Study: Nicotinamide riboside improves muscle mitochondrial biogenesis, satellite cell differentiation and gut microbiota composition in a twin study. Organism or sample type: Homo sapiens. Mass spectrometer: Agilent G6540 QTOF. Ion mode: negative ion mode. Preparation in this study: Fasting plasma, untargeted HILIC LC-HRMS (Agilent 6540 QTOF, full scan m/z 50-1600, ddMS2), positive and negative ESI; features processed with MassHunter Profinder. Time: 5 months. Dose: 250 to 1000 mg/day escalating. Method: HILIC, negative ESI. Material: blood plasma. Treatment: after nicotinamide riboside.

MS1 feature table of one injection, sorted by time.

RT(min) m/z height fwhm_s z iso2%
4.49 726.998 1.2e3 16 - -
4.49 404.990 1.1e3 6 - -
4.49 729.007 1.1e3 12 - -
4.49 488.990 1.1e3 7 - -
4.49 709.009 1.0e3 6 - -
4.49 689.003 9.9e2 8 - -
4.50 444.985 1.3e3 6 - -
4.50 653.003 1.3e3 21 - -
4.50 398.992 1.2e3 6 - -
4.50 236.982 1.1e3 4 - -
4.50 462.988 1.1e3 9 - -
4.50 252.990 1.0e3 5 - -
4.50 524.993 9.9e2 6 - -
4.51 450.990 1.2e3 7 - -
4.51 662.998 1.1e3 10 - -
4.51 667.003 9.9e2 7 - -
4.51 668.994 9.8e2 12 - -
4.52 456.991 1.4e3 9 - -
4.52 472.997 1.3e3 15 - -
4.52 536.997 1.3e3 6 - -
4.52 540.993 1.3e3 18 - -
4.52 474.990 1.2e3 7 - -
4.52 500.993 1.1e3 7 - -
4.52 616.998 1.1e3 12 - -
4.53 488.996 1.4e3 13 - -
4.53 697.000 1.3e3 19 - -
4.53 638.996 1.3e3 19 - -
4.53 378.999 1.3e3 4 - -
4.53 452.992 1.2e3 11 - -
4.53 759.006 1.2e3 9 - -
4.53 392.988 1.1e3 21 - -
4.53 612.996 1.1e3 5 - -
4.53 360.991 1.1e3 6 - -
4.53 592.998 1.1e3 18 - -
4.54 372.995 1.4e3 12 - -
4.54 394.985 1.3e3 6 - -
4.54 506.989 1.3e3 5 - -
4.54 242.990 1.3e3 6 - -
4.54 586.994 1.2e3 4 - -
4.54 594.994 1.1e3 10 - -
4.54 290.997 1.1e3 4 - -
4.54 709.000 1.0e3 7 - -
4.54 362.993 9.9e2 9 - -
4.55 288.998 1.3e3 7 - -
4.55 579.000 1.2e3 35 - -
4.55 354.990 1.2e3 7 - -
4.55 622.990 1.1e3 4 - -
4.55 382.994 1.1e3 4 - -
4.65 1472.732 1.1e3 8 1 -
4.67 1336.757 1.5e3 6 - -
4.67 826.853 1.3e3 10 - -
4.67 1404.741 1.2e3 4 - -
4.67 1030.816 1.1e3 9 - -
4.68 1200.780 1.5e3 9 - -
4.68 1098.801 1.3e3 9 - -
4.68 962.826 1.3e3 9 - -
4.68 894.842 1.2e3 9 - -
4.68 1166.783 1.1e3 6 - -
4.68 1302.769 1.1e3 7 - -
4.69 478.997 1.1e3 13 - -
4.69 480.988 1.0e3 8 - -
4.70 464.993 1.1e3 9 - -
4.71 758.866 1.2e3 6 - -
4.72 458.994 1.1e3 5 - -
4.72 403.001 1.0e3 7 - -
4.72 280.987 1.0e3 7 - -
4.73 186.104 1.4e3 10 - -
4.73 276.991 1.1e3 2 - -
4.74 566.994 1.1e3 10 - -
4.74 488.997 1.0e3 9 - -
4.74 524.995 9.9e2 9 - -
4.74 502.994 9.9e2 15 - -
4.75 368.984 1.4e3 4 - -
4.75 230.985 1.0e3 9 - -
4.76 356.997 1.4e3 9 - -
4.76 450.994 1.2e3 31 - -
4.76 510.880 1.1e3 10 - -
4.76 632.998 1.1e3 12 - -
4.76 404.998 1.1e3 6 - -
4.77 250.995 1.2e3 9 - -
4.77 370.997 1.0e3 11 - -
4.78 308.996 1.1e3 12 - -
4.78 678.998 1.1e3 13 - -
4.78 448.990 1.1e3 10 - -
4.78 713.002 1.0e3 12 - -
4.78 538.996 9.9e2 16 - -
4.78 604.996 9.9e2 8 - -
4.79 350.991 1.5e3 10 - -
4.79 292.989 1.3e3 7 - -
4.79 372.990 1.1e3 6 - -
4.79 380.988 1.0e3 8 - -
4.79 406.996 1.0e3 9 - -
4.80 455.002 1.2e3 7 - -
4.80 192.991 1.1e3 7 - -
4.80 486.993 1.1e3 7 - -
4.80 430.995 1.1e3 10 - -
4.80 578.869 1.0e3 12 - -
4.80 362.991 1.0e3 6 - -
4.81 348.996 1.0e3 7 - -
4.83 390.997 1.4e3 10 - -
4.83 318.988 1.3e3 13 - -
4.83 629.001 1.2e3 12 - -
4.83 442.894 1.2e3 10 - -
4.83 627.001 1.1e3 7 - -
4.83 472.999 1.1e3 13 - -
4.83 341.000 1.1e3 5 - -
4.84 386.992 1.2e3 10 - -
4.84 550.991 1.2e3 15 - -
4.84 547.002 1.2e3 6 - -
4.84 698.996 1.1e3 12 - -
4.84 522.995 1.1e3 17 - -
4.84 497.001 9.9e2 10 - -
4.85 444.984 1.2e3 9 - -
4.85 508.994 1.2e3 11 - -
4.86 280.983 1.1e3 12 - -
4.87 314.988 1.1e3 18 - -
4.87 368.987 1.1e3 5 - -
4.87 514.999 1.0e3 24 - -
4.87 434.996 1.0e3 17 - -
4.87 456.988 1.0e3 13 - -
4.88 432.995 1.5e3 29 - -
4.88 350.996 1.4e3 4 - -
4.88 412.989 1.0e3 17 - -
4.89 394.988 1.3e3 12 - -
4.89 422.998 1.2e3 12 - -
4.89 296.996 1.1e3 4 - -
4.89 336.991 1.1e3 13 - -
4.89 134.865 1.0e3 12 - -
4.90 316.993 1.4e3 7 - -
4.90 132.868 1.3e3 6 - -
4.90 546.995 1.1e3 4 - -
4.90 290.989 1.0e3 4 - -
4.91 424.991 1.1e3 13 - -
4.92 364.989 1.0e3 8 - -
4.92 410.994 1.0e3 10 - -
4.93 235.007 1.6e3 4 - -
4.93 256.988 1.5e3 21 - -
4.93 403.001 1.2e3 4 - -
4.93 372.996 1.1e3 8 - -
4.93 594.989 1.1e3 18 - -
4.93 487.002 1.1e3 8 - -
4.94 370.997 1.3e3 38 - -
4.94 292.985 1.2e3 8 - -
4.94 598.999 1.1e3 40 - -
4.95 496.991 1.3e3 12 - -
4.95 436.994 1.2e3 23 - -
4.96 739.001 1.1e3 19 - -
4.96 428.991 1.0e3 4 - -
4.97 318.986 1.1e3 7 - -
4.97 360.992 9.9e2 27 - -
4.99 472.996 1.6e3 13 - -
4.99 316.988 1.2e3 17 - -
5.00 414.994 1.2e3 32 - -
5.00 666.997 1.1e3 44 - -
5.01 342.990 1.3e3 17 - -
5.01 506.999 1.2e3 7 - -
5.01 622.994 1.2e3 44 - -
5.01 566.996 1.1e3 3 - -
5.01 474.996 1.1e3 6 - -
5.01 558.993 1.0e3 35 - -
5.01 608.996 1.0e3 31 - -
5.02 454.997 1.6e3 14 - -
5.02 350.993 1.5e3 15 - -
5.02 554.998 1.3e3 112 - -
5.02 430.996 1.2e3 12 - -
5.02 661.000 1.2e3 40 - -
5.02 550.997 1.2e3 37 - -
5.02 532.998 1.1e3 21 - -
5.02 537.001 1.1e3 12 - -
5.02 284.996 1.0e3 9 - -
5.02 725.000 1.0e3 24 - -
5.02 274.993 1.0e3 9 - -
5.03 308.998 1.6e3 18 - -
5.03 322.992 1.4e3 14 - -
5.03 434.997 1.3e3 28 - -
5.03 578.999 1.2e3 32 - -
5.03 404.996 1.2e3 8 - -
5.03 226.995 1.2e3 13 - -
5.03 564.999 1.2e3 21 - -
5.03 334.990 1.2e3 10 - -
5.03 340.997 1.1e3 13 - -
5.03 384.990 1.1e3 9 - -
5.03 699.008 1.1e3 4 - -
5.03 534.996 1.1e3 15 - -
5.03 484.997 1.0e3 14 - -
5.03 672.997 1.0e3 21 - -
5.04 420.998 1.5e3 20 - -
5.04 304.990 1.5e3 4 - -
5.04 508.991 1.4e3 4 - -
5.04 572.994 1.3e3 34 - -
5.04 456.994 1.3e3 33 - -
5.04 382.996 1.3e3 24 - -
5.04 354.993 1.2e3 21 - -
5.04 613.000 1.1e3 18 - -
5.04 632.989 1.1e3 9 - -
5.04 494.988 1.1e3 20 - -
5.04 392.990 1.1e3 24 - -
5.04 240.992 1.1e3 10 - -
5.04 602.996 1.1e3 10 - -
5.04 658.997 1.0e3 13 - -
5.04 713.003 1.0e3 7 - -
5.04 775.008 1.0e3 9 - -
5.05 646.999 1.2e3 43 - -
5.05 556.992 9.9e2 13 - -
5.06 452.993 1.3e3 24 - -
5.06 625.000 1.1e3 9 - -
5.06 498.991 1.0e3 4 - -
5.06 648.999 1.0e3 17 - -
5.06 354.990 1.0e3 7 - -
5.07 630.999 1.2e3 18 - -
5.07 342.986 1.1e3 16 - -
5.07 428.999 1.1e3 10 - -
5.07 549.001 9.9e2 31 - -
5.08 496.997 1.3e3 13 - -
5.08 318.989 1.3e3 10 - -
5.08 102.957 1.1e3 9 - -
5.09 336.995 1.3e3 6 - -
5.09 615.002 1.1e3 28 - -
5.10 346.994 1.4e3 21 - -
5.10 672.991 9.9e2 4 - -
5.11 679.002 1.1e3 68 - -
5.11 316.991 9.9e2 10 - -
5.12 566.994 1.1e3 10 - -
5.12 711.002 1.0e3 27 - -
5.13 250.995 1.4e3 15 - -
5.13 444.990 1.3e3 6 - -
5.14 318.986 1.3e3 6 - -
5.14 226.993 1.1e3 4 - -
5.14 651.002 1.1e3 9 - -
5.15 680.999 1.2e3 22 - -
5.15 396.992 1.2e3 13 - -
5.16 600.996 1.3e3 23 - -
5.16 544.990 1.3e3 21 - -
5.16 468.994 1.2e3 18 - -
5.17 502.993 1.4e3 17 - -
5.17 701.006 1.1e3 23 - -
5.17 460.995 1.0e3 9 - -
5.18 451.000 1.4e3 5 - -
5.18 354.989 1.3e3 2 - -
5.18 420.992 1.3e3 6 - -
5.18 118.992 1.2e3 26 - -
5.18 334.994 1.2e3 4 - -
5.18 388.996 1.2e3 22 - -
5.18 560.996 1.1e3 40 - -
5.18 240.989 1.1e3 5 - -
5.19 520.994 1.3e3 12 - -
5.19 312.990 1.2e3 17 - -
5.19 614.995 1.2e3 12 - -
5.19 254.992 1.1e3 18 - -
5.19 684.995 1.0e3 33 - -
5.19 392.985 1.0e3 4 - -
5.20 444.983 1.4e3 30 - -
5.20 454.998 1.4e3 96 - -
5.20 506.992 1.3e3 19 - -
5.20 208.984 1.2e3 24 - -
5.20 452.998 1.2e3 14 - -
5.20 617.001 1.2e3 40 - -
5.20 176.998 1.1e3 35 - -
5.20 544.978 9.9e2 5 - -
5.20 592.997 9.9e2 27 - -
5.21 368.992 1.6e3 11 - -
5.21 562.996 1.4e3 34 - -
5.21 404.996 1.3e3 7 - -
5.21 687.000 1.1e3 35 - -
5.22 534.997 1.2e3 24 - -
5.22 154.974 1.1e3 10 - -
5.22 364.991 1.1e3 19 - -
5.22 403.003 1.0e3 4 - -
5.23 230.988 1.6e3 26 - -
5.23 376.991 1.6e3 50 - -
5.23 418.993 1.5e3 44 - -
5.23 268.984 1.4e3 6 - -
5.23 604.999 1.2e3 15 - -
5.23 672.997 1.0e3 34 - -
5.24 522.997 1.5e3 34 - -
5.24 474.993 1.4e3 26 - -
5.24 546.999 1.3e3 39 - -
5.24 538.993 1.2e3 87 - -
5.24 476.987 1.2e3 9 - -
5.24 685.006 1.1e3 14 - -
5.25 228.991 1.4e3 21 - -
5.25 242.988 1.3e3 12 - -
5.25 526.999 1.3e3 7 - -
5.25 586.998 1.2e3 37 - -
5.25 494.984 1.2e3 8 - -
5.25 582.999 1.2e3 24 - -
5.25 650.998 1.2e3 21 - -
5.25 669.002 1.1e3 29 - -
5.25 516.997 1.1e3 37 - -
5.25 839.006 1.1e3 10 - -
5.25 736.999 1.1e3 72 - -
5.25 704.998 1.0e3 23 - -
5.25 392.990 1.0e3 4 - -
5.25 222.984 9.8e2 5 - -
5.26 304.988 1.6e3 6 - -
5.26 366.108 1.6e3 7 - -
5.26 286.990 1.3e3 18 - -
5.26 484.995 1.2e3 9 - -
5.26 366.996 1.2e3 15 - -
5.26 362.993 1.1e3 34 - -
5.26 677.008 1.1e3 5 - -
5.26 433.000 1.1e3 9 - -
5.26 446.997 1.1e3 30 - -
5.26 300.996 1.1e3 4 - -
5.26 723.003 1.0e3 20 - -
5.27 386.992 1.6e3 35 - -
5.27 304.993 1.6e3 17 - -
5.27 422.999 1.5e3 17 - -
5.27 584.999 1.5e3 24 - -
5.27 514.999 1.3e3 51 - -
5.27 618.999 1.3e3 65 - -
5.27 414.996 1.2e3 4 - -
5.27 364.998 1.2e3 10 - -
5.27 590.994 1.2e3 51 - -
5.27 744.974 1.1e3 5 - -
5.27 342.990 1.1e3 21 - -
5.27 542.996 1.1e3 52 - -
5.27 588.997 1.1e3 58 - -
5.27 640.993 1.0e3 27 - -
5.27 720.990 9.9e2 5 - -
5.27 714.993 9.8e2 6 - -
5.28 440.996 1.6e3 21 - -
5.28 325.055 1.6e3 15 - -
5.28 368.993 1.5e3 12 - -
5.28 350.994 1.5e3 21 - -
5.28 388.997 1.5e3 3 - -
5.28 480.991 1.4e3 40 - -
5.28 464.998 1.4e3 34 - -
5.28 515.003 1.3e3 4 - -
5.28 436.994 1.3e3 9 - -
5.28 486.995 1.3e3 17 - -
5.28 378.997 1.3e3 21 - -
5.28 286.995 1.3e3 10 - -
5.28 410.993 1.2e3 32 - -
5.28 302.991 1.1e3 21 - -
5.29 468.992 1.5e3 11 - -
5.29 416.995 1.4e3 49 - -
5.29 632.997 1.3e3 39 - -
5.29 629.002 1.2e3 32 - -
5.29 428.994 1.1e3 28 - -
5.29 272.992 1.1e3 8 - -
5.29 570.996 1.0e3 40 - -
5.29 396.988 1.0e3 4 - -
5.29 242.051 9.9e2 18 - -
5.30 466.994 1.4e3 34 - -
5.30 594.978 1.2e3 15 - -
5.30 698.999 1.2e3 36 - -
5.30 168.990 1.1e3 20 - -
5.30 412.988 1.1e3 14 - -
5.30 462.992 1.1e3 18 - -
5.30 653.000 1.0e3 48 - -
5.30 492.997 1.0e3 46 - -
5.31 450.998 1.4e3 12 - -
5.31 400.996 1.4e3 18 - -
5.31 372.998 1.3e3 25 - -
5.31 488.993 1.3e3 45 - -
5.31 635.004 1.3e3 4 - -
5.31 426.993 1.3e3 8 - -
5.31 348.994 1.3e3 20 - -
5.31 434.992 1.3e3 20 - -
5.31 454.992 1.2e3 9 - -
5.31 437.000 1.2e3 5 - -
5.31 330.983 1.1e3 7 - -
5.31 755.007 1.1e3 15 - -
5.31 107.035 1.1e3 15 - -
5.31 684.996 1.1e3 7 - -
5.31 284.996 1.0e3 11 - -
5.32 341.000 1.6e3 13 - -
5.32 318.992 1.5e3 22 - -
5.32 472.997 1.4e3 45 - -
5.32 530.994 1.3e3 34 - -
5.32 544.988 1.2e3 6 - -
5.32 524.994 1.1e3 20 - -
5.32 461.000 1.1e3 7 - -
5.32 316.992 1.1e3 5 - -
5.32 714.999 1.1e3 18 - -
5.32 611.005 9.9e2 2 - -
5.33 338.994 1.4e3 40 - -
5.33 343.044 1.3e3 6 - -
5.33 675.005 1.3e3 26 - -
5.33 566.999 1.3e3 36 - -
5.33 316.949 1.1e3 24 - -
5.33 763.007 1.1e3 3 - -
5.33 676.998 1.1e3 10 - -
5.33 740.999 1.0e3 43 - -
5.34 356.994 1.6e3 75 - -
5.34 262.993 1.4e3 23 - -
5.34 548.993 1.3e3 18 - -
5.34 314.991 1.2e3 30 - -
5.34 382.996 1.2e3 12 - -
5.34 291.004 1.1e3 3 - -
5.34 510.996 1.1e3 22 - -
5.34 556.994 1.1e3 17 - -
5.34 662.994 1.1e3 10 - -
5.34 398.996 1.0e3 31 - -
5.34 266.990 1.0e3 24 - -
5.35 458.992 1.6e3 42 - -
5.35 504.999 1.4e3 41 - -
5.35 500.994 1.3e3 43 - -
5.35 322.996 1.1e3 19 - -
